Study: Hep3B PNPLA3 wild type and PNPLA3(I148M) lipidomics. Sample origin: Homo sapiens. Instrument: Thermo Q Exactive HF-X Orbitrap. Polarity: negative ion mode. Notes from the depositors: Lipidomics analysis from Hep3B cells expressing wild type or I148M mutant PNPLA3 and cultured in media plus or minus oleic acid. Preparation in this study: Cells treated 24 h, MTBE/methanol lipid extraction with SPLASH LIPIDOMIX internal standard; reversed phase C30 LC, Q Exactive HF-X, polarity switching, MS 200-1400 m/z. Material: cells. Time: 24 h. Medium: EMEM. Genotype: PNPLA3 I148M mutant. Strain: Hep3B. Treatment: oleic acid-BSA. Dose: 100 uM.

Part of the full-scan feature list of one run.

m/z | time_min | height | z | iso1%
797.6025 | 10.89 | 4.5e6 | 1 | 51
813.5977 | 10.89 | 2.5e6 | 1 | 48
812.5505 | 10.89 | 2.3e6 | 1 | 42
830.4958 | 10.89 | 9.9e5 | 1 | 52
777.6323 | 10.89 | 9.2e5 | 1 | 38
793.6289 | 10.89 | 8.1e5 | 1 | 47
818.5172 | 10.89 | 7.4e5 | 1 | 44
648.4827 | 10.89 | 4.6e5 | - | -
1494.0526 | 10.95 | 6.3e5 | 1 | 102
911.5634 | 10.96 | 1.2e6 | 1 | 52
773.5815 | 10.98 | 3.5e6 | 1 | 53
662.4766 | 10.98 | 6.6e5 | 1 | 46
788.5237 | 11.01 | 1.2e8 | 1 | 50
1520.0684 | 11.01 | 2.1e6 | 1 | 99
856.5110 | 11.01 | 1.9e6 | 1 | 55
885.5496 | 11.01 | 1.9e6 | 1 | 53
1578.0523 | 11.01 | 1.3e6 | 1 | 97
788.9186 | 11.01 | 4.0e5 | 1 | 41
909.5490 | 11.05 | 3.1e6 | 1 | 55
1546.0835 | 11.06 | 4.2e5 | 1 | 85
780.5573 | 11.08 | 5.0e5 | - | -
776.4779 | 11.08 | 4.8e5 | - | -
776.4611 | 11.09 | 7.4e5 | - | -
1508.0894 | 11.11 | 1.9e6 | 1 | 95
767.5431 | 11.11 | 4.1e5 | - | -
776.5451 | 11.12 | 1.2e8 | 1 | 46
826.5606 | 11.12 | 3.3e7 | 1 | 53
844.5321 | 11.12 | 2.0e6 | 1 | 57
1534.1057 | 11.12 | 1.3e6 | - | -
1558.1060 | 11.12 | 1.0e6 | 1 | 85
716.5231 | 11.14 | 3.1e6 | 1 | 46
894.5475 | 11.14 | 6.0e5 | - | -
688.4923 | 11.15 | 7.2e6 | 1 | 43
1584.1211 | 11.15 | 9.8e5 | - | -
1536.1107 | 11.15 | 6.8e5 | - | -
1535.1083 | 11.20 | 1.3e6 | - | -
792.5551 | 11.20 | 5.0e5 | 1 | 55
743.5427 | 11.21 | 9.8e5 | - | -
860.5459 | 11.21 | 9.1e5 | - | -
1585.1255 | 11.21 | 8.1e5 | 1 | 54
920.5642 | 11.21 | 5.3e5 | 1 | 57
852.5761 | 11.22 | 3.1e7 | 1 | 55
734.4976 | 11.22 | 1.3e6 | 1 | 52
1610.1336 | 11.22 | 5.7e5 | 1 | 77
870.5482 | 11.24 | 1.3e6 | 1 | 57
1593.0943 | 11.24 | 6.4e5 | 1 | 73
861.5497 | 11.25 | 4.6e7 | 1 | 52
834.5293 | 11.25 | 1.8e7 | 1 | 51
1619.1096 | 11.25 | 7.1e5 | 1 | 101
929.5383 | 11.25 | 5.3e5 | 1 | 46
802.5606 | 11.27 | 8.0e7 | 1 | 49
749.5813 | 11.27 | 4.3e6 | 1 | 47
1560.1186 | 11.27 | 7.8e5 | 1 | 96
840.5541 | 11.27 | 6.2e5 | - | -
841.5579 | 11.27 | 5.7e5 | - | -
1601.0623 | 11.28 | 4.2e5 | 1 | 77
568.4943 | 11.30 | 1.9e6 | 1 | 32
1496.0684 | 11.30 | 1.4e6 | 1 | 86
806.4962 | 11.30 | 9.3e5 | 1 | 39
636.4821 | 11.30 | 6.6e5 | 1 | 43
1470.0520 | 11.30 | 4.3e5 | 1 | 99
738.5083 | 11.31 | 6.6e7 | 1 | 47
878.5914 | 11.31 | 1.4e6 | 1 | 44
760.5137 | 11.34 | 1.9e7 | 1 | 47
1504.0388 | 11.34 | 6.4e5 | 1 | 90
911.5657 | 11.35 | 6.0e6 | 1 | 54
721.5032 | 11.35 | 1.3e6 | 1 | 43
214.4149 | 11.37 | 6.6e5 | - | -
231.9313 | 11.38 | 2.6e6 | - | -
1643.1110 | 11.38 | 1.1e6 | 1 | 144
885.0508 | 11.38 | 5.6e5 | - | -
1618.0974 | 11.38 | 4.1e5 | - | -
764.1219 | 11.38 | 4.1e5 | - | -
885.5502 | 11.40 | 1.9e8 | 1 | 51
1651.0795 | 11.40 | 2.5e6 | 1 | 122
1772.1058 | 11.40 | 1.4e6 | 1 | 100
877.9202 | 11.40 | 5.8e5 | - | -
885.0800 | 11.40 | 5.7e5 | 3 | 85
893.2803 | 11.40 | 5.2e5 | - | -
221.3872 | 11.40 | 4.4e5 | - | -
770.7212 | 11.40 | 3.8e5 | - | -
764.5239 | 11.41 | 1.4e8 | 1 | 49
953.5369 | 11.41 | 1.8e6 | 1 | 51
1530.0532 | 11.41 | 1.6e6 | 1 | 110
1522.0849 | 11.41 | 1.2e6 | 1 | 91
764.9056 | 11.41 | 4.6e5 | - | -
832.5113 | 11.43 | 1.8e6 | 1 | 54
1552.0520 | 11.44 | 5.3e5 | 1 | 90
1548.1009 | 11.44 | 4.8e5 | - | -
747.5188 | 11.45 | 2.1e7 | 1 | 44
786.5294 | 11.48 | 2.7e7 | 1 | 46
714.5083 | 11.48 | 1.5e7 | 1 | 43
1549.1050 | 11.48 | 3.9e5 | 1 | 73
790.5392 | 11.51 | 1.9e7 | 1 | 50
858.5267 | 11.53 | 4.4e5 | 1 | 49
828.5763 | 11.54 | 2.7e7 | 1 | 49
782.4956 | 11.54 | 4.5e5 | - | -
761.5799 | 11.57 | 1.6e6 | 1 | 40
896.5637 | 11.57 | 7.3e5 | 1 | 55
861.5495 | 11.59 | 1.6e6 | 1 | 52
773.5342 | 11.62 | 1.0e7 | 1 | 47
810.5294 | 11.63 | 1.7e7 | 1 | 50
740.5242 | 11.65 | 3.7e7 | 1 | 45
808.5113 | 11.65 | 1.1e6 | 1 | 52
746.5134 | 11.69 | 3.7e6 | - | -
836.5444 | 11.72 | 5.9e6 | 1 | 53
764.5463 | 11.75 | 4.0e6 | 1 | 45
772.5291 | 11.75 | 1.5e6 | - | -
797.5356 | 11.75 | 5.5e5 | 1 | 53
873.5500 | 11.78 | 3.9e5 | 1 | 55
865.5918 | 11.79 | 1.2e6 | 1 | 49
797.6046 | 11.81 | 3.9e7 | 1 | 47
752.5239 | 11.81 | 1.1e6 | 1 | 51
737.5833 | 11.82 | 8.1e5 | 1 | 49
796.5985 | 11.84 | 2.5e6 | - | -
790.5618 | 11.85 | 1.3e7 | 1 | 47
582.5104 | 11.87 | 4.1e5 | 1 | 39
1096.6997 | 11.88 | 6.8e5 | 1 | 59
858.5495 | 11.88 | 4.6e5 | 1 | 50
879.5952 | 11.90 | 5.3e5 | - | -
709.5522 | 11.91 | 3.8e6 | 1 | 43
740.5241 | 11.97 | 9.8e6 | 1 | 49
854.5916 | 11.97 | 5.0e6 | 1 | 49
702.5083 | 11.97 | 2.8e6 | 1 | 43
801.5656 | 11.97 | 1.6e6 | - | -
775.5508 | 11.97 | 1.0e6 | - | -
913.5800 | 11.97 | 4.1e5 | 1 | 47
764.5233 | 12.00 | 1.7e7 | 1 | 49
817.5803 | 12.00 | 3.4e6 | 1 | 31
832.5104 | 12.00 | 6.0e5 | 1 | 47
887.5656 | 12.01 | 1.1e7 | 1 | 52
816.5768 | 12.04 | 7.1e6 | - | -
911.5654 | 12.04 | 6.5e5 | 1 | 49
791.5418 | 12.06 | 1.5e6 | 1 | 31
835.5311 | 12.06 | 4.6e5 | - | -
766.5391 | 12.07 | 2.0e7 | 1 | 47
235.9258 | 12.07 | 2.8e6 | - | -
231.9313 | 12.07 | 1.8e6 | - | -
249.9779 | 12.07 | 1.0e6 | - | -
728.5241 | 12.10 | 6.8e6 | 1 | 43
722.5136 | 12.10 | 1.9e6 | 1 | 53
840.5762 | 12.10 | 7.0e5 | 1 | 50
836.5821 | 12.10 | 4.1e5 | 1 | 43
536.5047 | 12.14 | 3.4e6 | 1 | 36
572.4816 | 12.14 | 1.5e6 | 1 | 38
599.5005 | 12.14 | 9.2e5 | 1 | 42
820.5113 | 12.14 | 4.6e5 | 1 | 55
582.5104 | 12.16 | 3.6e7 | 1 | 39
778.5388 | 12.16 | 2.0e6 | 1 | 46
650.4979 | 12.17 | 1.8e7 | 1 | 43
752.5240 | 12.17 | 1.1e7 | 1 | 48
748.5296 | 12.19 | 2.7e6 | 1 | 52
235.9258 | 12.20 | 1.8e6 | - | -
231.9314 | 12.20 | 1.4e6 | - | -
249.9779 | 12.20 | 6.6e5 | - | -
774.5292 | 12.21 | 1.9e6 | 1 | 47
812.5452 | 12.26 | 8.5e6 | 1 | 51
813.5972 | 12.26 | 1.6e6 | 1 | 54
899.5659 | 12.26 | 1.6e6 | 1 | 54
836.5443 | 12.26 | 1.5e6 | 1 | 48
793.6289 | 12.26 | 7.0e5 | 1 | 48
248.9602 | 12.30 | 3.2e6 | 1 | 6
687.4972 | 12.38 | 1.5e6 | 1 | 40
754.5396 | 12.38 | 6.4e5 | 1 | 43
713.5126 | 12.43 | 1.5e6 | 1 | 50
904.6071 | 12.43 | 1.4e6 | 1 | 54
676.5134 | 12.43 | 1.1e6 | 1 | 39
843.5895 | 12.43 | 6.5e5 | 1 | 49
842.5919 | 12.43 | 5.8e5 | - | -
838.5970 | 12.43 | 5.0e5 | 1 | 58
775.5977 | 12.45 | 1.1e7 | 1 | 51
715.5748 | 12.45 | 6.1e5 | 1 | 44
880.6068 | 12.47 | 4.6e6 | 1 | 52
878.5918 | 12.47 | 3.7e6 | 1 | 47
913.5806 | 12.47 | 1.6e6 | 1 | 49
778.5608 | 12.48 | 1.1e8 | 1 | 47
718.5399 | 12.48 | 2.3e6 | 1 | 54
608.5257 | 12.48 | 2.1e6 | 1 | 35
846.5485 | 12.48 | 2.0e6 | 1 | 47
1512.1205 | 12.48 | 1.3e6 | 1 | 100
1535.1728 | 12.48 | 3.9e5 | 1 | 119
778.9601 | 12.48 | 3.8e5 | - | -
1538.1362 | 12.51 | 5.0e6 | 1 | 97
906.6227 | 12.52 | 1.4e6 | 1 | 54
793.5580 | 12.54 | 2.6e6 | - | -
797.9713 | 12.54 | 1.4e6 | - | -
811.2640 | 12.54 | 1.4e6 | - | -
812.2799 | 12.54 | 7.0e5 | - | -
798.9625 | 12.54 | 6.7e5 | - | -
804.5764 | 12.55 | 4.4e8 | 1 | 48
1564.1521 | 12.55 | 1.9e7 | 1 | 95
744.5550 | 12.55 | 9.5e6 | 1 | 52
872.5632 | 12.55 | 5.9e6 | 1 | 47
887.5651 | 12.55 | 2.4e6 | 1 | 52
804.1738 | 12.55 | 1.3e6 | 3 | 140
805.5088 | 12.55 | 8.9e5 | - | -
794.5515 | 12.55 | 8.3e5 | 1 | 51
201.1494 | 12.55 | 8.0e5 | - | -
201.1434 | 12.55 | 7.4e5 | 2 | 22
1632.1406 | 12.55 | 6.7e5 | 1 | 127
811.3118 | 12.55 | 5.2e5 | - | -
797.9256 | 12.55 | 5.1e5 | - | -
201.3945 | 12.55 | 4.3e5 | - | -
1553.1306 | 12.55 | 3.9e5 | - | -
918.5549 | 12.55 | 3.7e5 | - | -
816.5545 | 12.57 | 1.0e7 | 1 | 50
804.1517 | 12.57 | 1.3e6 | 1 | 47
804.9794 | 12.57 | 1.2e6 | 2 | 124
214.4132 | 12.57 | 6.9e5 | - | -
768.5442 | 12.57 | 4.4e5 | - | -
934.5362 | 12.58 | 7.5e5 | - | -
804.4125 | 12.58 | 5.7e5 | - | -
804.7653 | 12.58 | 4.5e5 | - | -
1550.1165 | 12.61 | 1.5e6 | 1 | 96
790.5397 | 12.62 | 3.8e7 | 1 | 50
804.4377 | 12.62 | 4.0e5 | - | -
821.5681 | 12.64 | 4.4e5 | - | -
1590.1674 | 12.65 | 8.8e6 | 1 | 103
1576.1317 | 12.65 | 8.8e5 | 1 | 109
1620.1945 | 12.68 | 5.4e5 | - | -
830.5920 | 12.70 | 2.9e8 | 1 | 50
690.5081 | 12.70 | 2.0e6 | 1 | 47
207.6535 | 12.70 | 5.2e5 | - | -
1684.1724 | 12.70 | 3.8e5 | - | -
1616.1825 | 12.71 | 7.7e6 | 1 | 104
770.5703 | 12.71 | 5.2e6 | 1 | 56
898.5791 | 12.71 | 4.2e6 | - | -
838.5606 | 12.71 | 1.1e6 | 1 | 51
823.6625 | 12.71 | 8.6e5 | - | -
837.6088 | 12.71 | 7.9e5 | - | -
207.6474 | 12.71 | 5.9e5 | - | -
820.5671 | 12.71 | 5.5e5 | - | -
838.6264 | 12.71 | 3.9e5 | - | -
830.5180 | 12.72 | 1.5e6 | - | -
823.6188 | 12.72 | 4.4e5 | - | -
832.0246 | 12.72 | 3.9e5 | - | -
960.5508 | 12.74 | 5.6e5 | - | -
830.4208 | 12.74 | 4.4e5 | - | -
899.5829 | 12.75 | 2.3e6 | 1 | 30
889.5813 | 12.75 | 2.2e6 | 1 | 60
1476.0987 | 12.75 | 9.2e5 | 1 | 97
818.5704 | 12.77 | 2.7e6 | 1 | 55
801.6129 | 12.77 | 7.9e5 | 1 | 46
716.5238 | 12.78 | 9.4e7 | 1 | 42
863.5655 | 12.78 | 5.8e6 | 1 | 49
584.5254 | 12.78 | 6.3e5 | 1 | 42
1502.1155 | 12.80 | 4.0e6 | 1 | 90
784.5118 | 12.80 | 1.4e6 | 1 | 47
1434.0559 | 12.80 | 5.6e5 | 1 | 89
748.5281 | 12.80 | 3.8e5 | - | -
880.6070 | 12.82 | 1.6e6 | 1 | 60
1460.0684 | 12.84 | 1.7e6 | 1 | 76
754.5401 | 12.84 | 5.0e5 | 1 | 48
1528.1311 | 12.88 | 5.4e6 | 1 | 87
748.4725 | 12.90 | 1.2e6 | - | -
736.6769 | 12.90 | 1.2e6 | - | -
1007.8958 | 12.90 | 9.4e5 | - | -
872.4979 | 12.90 | 9.0e5 | 1 | 54
737.6680 | 12.90 | 5.7e5 | - | -
1508.0675 | 12.90 | 5.7e5 | 1 | 86
749.4888 | 12.90 | 5.6e5 | - | -
857.5293 | 12.90 | 4.3e5 | - | -
742.5396 | 12.91 | 3.9e8 | 1 | 46
1486.0842 | 12.91 | 1.1e7 | 1 | 88
810.5270 | 12.91 | 5.6e6 | 1 | 49
762.5292 | 12.91 | 1.8e6 | 1 | 45
742.9124 | 12.91 | 1.4e6 | - | -
742.1843 | 12.91 | 9.2e5 | - | -
742.8932 | 12.93 | 9.7e5 | - | -
214.4082 | 12.93 | 6.2e5 | - | -
856.5276 | 12.93 | 4.6e5 | - | -
743.4416 | 12.93 | 4.6e5 | - | -
854.5917 | 12.94 | 6.1e6 | 1 | 54
743.9278 | 12.94 | 4.9e5 | - | -
581.5262 | 12.95 | 6.5e5 | 1 | 48
792.5543 | 12.97 | 1.8e7 | 1 | 52
1510.0841 | 12.97 | 3.5e6 | 1 | 109
1027.8655 | 12.98 | 4.7e6 | 1 | 65
814.5607 | 12.98 | 3.5e6 | 1 | 60
1095.8522 | 12.98 | 9.4e5 | 1 | 64
889.5819 | 12.98 | 4.7e5 | 1 | 61
749.5330 | 12.98 | 4.2e5 | - | -
1552.1321 | 13.00 | 1.6e6 | 1 | 110
1526.1154 | 13.01 | 9.5e5 | 1 | 85
1560.1006 | 13.01 | 6.3e5 | 1 | 76
214.4105 | 13.01 | 6.2e5 | - | -
766.5394 | 13.03 | 2.5e8 | 1 | 48
766.1531 | 13.03 | 9.8e5 | 1 | 50
767.4594 | 13.03 | 8.1e5 | - | -
772.7586 | 13.03 | 6.4e5 | - | -
760.3950 | 13.03 | 6.3e5 | - | -
766.9497 | 13.03 | 5.0e5 | - | -
880.5252 | 13.03 | 4.6e5 | 1 | 64
1534.0839 | 13.04 | 6.1e6 | 1 | 90
834.5269 | 13.04 | 5.3e6 | 1 | 44
1556.0798 | 13.04 | 1.3e6 | 1 | 99
1007.8976 | 13.04 | 1.1e6 | 1 | 73
896.4964 | 13.04 | 1.0e6 | 1 | 41
596.5257 | 13.04 | 7.5e5 | 1 | 48
726.6455 | 13.04 | 4.5e5 | - | -
788.5447 | 13.06 | 2.7e7 | 1 | 44
902.5156 | 13.06 | 3.9e5 | - | -
818.5671 | 13.07 | 1.8e6 | 1 | 53
915.5947 | 13.07 | 6.2e5 | 1 | 53
584.5255 | 13.07 | 5.6e5 | 1 | 39
913.5801 | 13.07 | 5.1e5 | 1 | 52
725.6418 | 13.08 | 8.4e5 | - | -
860.5422 | 13.11 | 4.1e5 | 1 | 62
775.5500 | 13.13 | 1.6e6 | 1 | 55
856.6068 | 13.17 | 2.8e6 | 1 | 50
797.6033 | 13.33 | 1.0e6 | - | -
889.5814 | 13.36 | 3.3e6 | 1 | 55
813.5975 | 13.38 | 1.8e6 | 1 | 51
793.6285 | 13.38 | 7.1e5 | 1 | 47
798.6061 | 13.38 | 5.7e5 | 1 | 29
1277.8093 | 13.39 | 6.7e5 | 1 | 67
774.5448 | 13.41 | 3.0e6 | 1 | 51
754.5391 | 13.42 | 9.2e5 | 1 | 52
1150.7468 | 13.45 | 4.1e5 | 1 | 75
780.5558 | 13.50 | 6.9e5 | 1 | 49
792.5780 | 13.54 | 1.5e6 | 1 | 48
1124.7309 | 13.56 | 4.6e5 | 1 | 57
794.5703 | 13.62 | 2.9e6 | 1 | 48
756.5551 | 13.63 | 3.2e6 | 1 | 44
762.5661 | 13.63 | 6.3e5 | 1 | 45
792.5567 | 13.65 | 2.9e6 | 1 | 51
700.5288 | 13.65 | 1.2e6 | 1 | 50
798.5272 | 13.65 | 3.9e5 | 1 | 40
730.5396 | 13.66 | 6.6e6 | 1 | 46
768.5552 | 13.68 | 2.4e7 | 1 | 49
818.5930 | 13.68 | 5.2e6 | 1 | 51
844.6076 | 13.68 | 1.8e6 | - | -
836.5423 | 13.68 | 1.5e6 | 1 | 50
1176.7622 | 13.68 | 7.6e5 | 1 | 74
882.6232 | 13.69 | 8.3e5 | - | -
788.5823 | 13.72 | 6.8e5 | 1 | 42
845.6109 | 13.74 | 8.7e5 | 1 | 33
726.5449 | 13.74 | 7.1e5 | 1 | 46
883.6263 | 13.74 | 4.4e5 | - | -
248.9602 | 13.75 | 4.7e6 | 1 | 5
792.5768 | 13.75 | 6.0e5 | 1 | 55
820.5922 | 13.80 | 1.4e6 | 1 | 44
1261.8146 | 13.80 | 8.0e5 | 1 | 73
750.5447 | 13.82 | 2.7e6 | 1 | 47
888.6242 | 13.85 | 8.1e5 | 1 | 58
908.6390 | 13.85 | 4.5e5 | 1 | 54
780.5553 | 13.87 | 2.4e6 | 1 | 47
802.5609 | 13.87 | 4.5e5 | 1 | 49
678.5291 | 13.90 | 3.4e6 | 1 | 42
1150.7468 | 13.90 | 5.4e5 | 1 | 61
610.5415 | 13.92 | 4.3e6 | 1 | 43
776.5608 | 13.92 | 6.3e5 | 1 | 49
1050.6769 | 13.99 | 6.3e5 | 1 | 65
1235.7989 | 14.02 | 5.6e5 | 1 | 67
764.5812 | 14.04 | 5.4e5 | 1 | 49
226.9781 | 14.04 | 4.4e5 | - | -
790.5968 | 14.07 | 1.5e6 | 1 | 47
821.5907 | 14.07 | 4.6e5 | 1 | 26
794.5710 | 14.12 | 7.5e6 | 1 | 50
862.5585 | 14.13 | 4.9e5 | 1 | 49
844.5847 | 14.15 | 2.4e6 | 1 | 56
768.5554 | 14.18 | 1.1e7 | 1 | 47
836.5424 | 14.18 | 6.8e5 | 1 | 58
891.5971 | 14.18 | 4.5e5 | 1 | 62
704.5445 | 14.22 | 5.9e5 | 1 | 44
829.6446 | 14.24 | 2.8e6 | 1 | 56
636.5573 | 14.25 | 9.8e5 | 1 | 41
968.5824 | 14.27 | 3.9e5 | 1 | 57
803.6288 | 14.30 | 2.6e6 | 1 | 50
900.5948 | 14.30 | 2.1e6 | 1 | 48
832.6077 | 14.31 | 3.5e7 | 1 | 50
818.5691 | 14.31 | 5.0e5 | 1 | 44
820.5864 | 14.32 | 3.5e6 | 1 | 49
718.5394 | 14.37 | 3.5e6 | 1 | 44
806.5919 | 14.38 | 9.1e6 | 1 | 47
926.6102 | 14.38 | 1.4e6 | 1 | 52
923.6463 | 14.38 | 4.6e5 | 1 | 52
874.5784 | 14.38 | 4.6e5 | 1 | 36
770.5707 | 14.40 | 4.8e7 | 1 | 47
858.6230 | 14.40 | 2.8e7 | 1 | 53
855.6598 | 14.40 | 8.2e6 | 1 | 54
838.5581 | 14.40 | 1.9e6 | 1 | 50
1558.1782 | 14.41 | 7.1e5 | - | -
798.6045 | 14.41 | 6.0e5 | 1 | 50
888.6236 | 14.41 | 5.7e5 | 1 | 47
816.5762 | 14.44 | 1.1e6 | 1 | 51
1532.1617 | 14.44 | 6.8e5 | 1 | 85
1516.1316 | 14.44 | 5.2e5 | 1 | 102
1559.1812 | 14.46 | 7.3e5 | 1 | 55
744.6181 | 14.46 | 5.1e5 | - | -
812.5425 | 14.47 | 3.2e6 | 1 | 51
745.6127 | 14.47 | 6.7e5 | - | -
744.5553 | 14.49 | 8.1e7 | 1 | 46
1490.1154 | 14.49 | 8.0e5 | 1 | 102
874.5127 | 14.49 | 5.4e5 | 1 | 53
852.6575 | 14.49 | 4.2e5 | 1 | 50
842.5915 | 14.50 | 2.5e6 | 1 | 55
609.5575 | 14.52 | 1.2e6 | 1 | 47
782.5709 | 14.52 | 8.6e5 | 1 | 54
880.5298 | 14.52 | 4.9e5 | 1 | 44
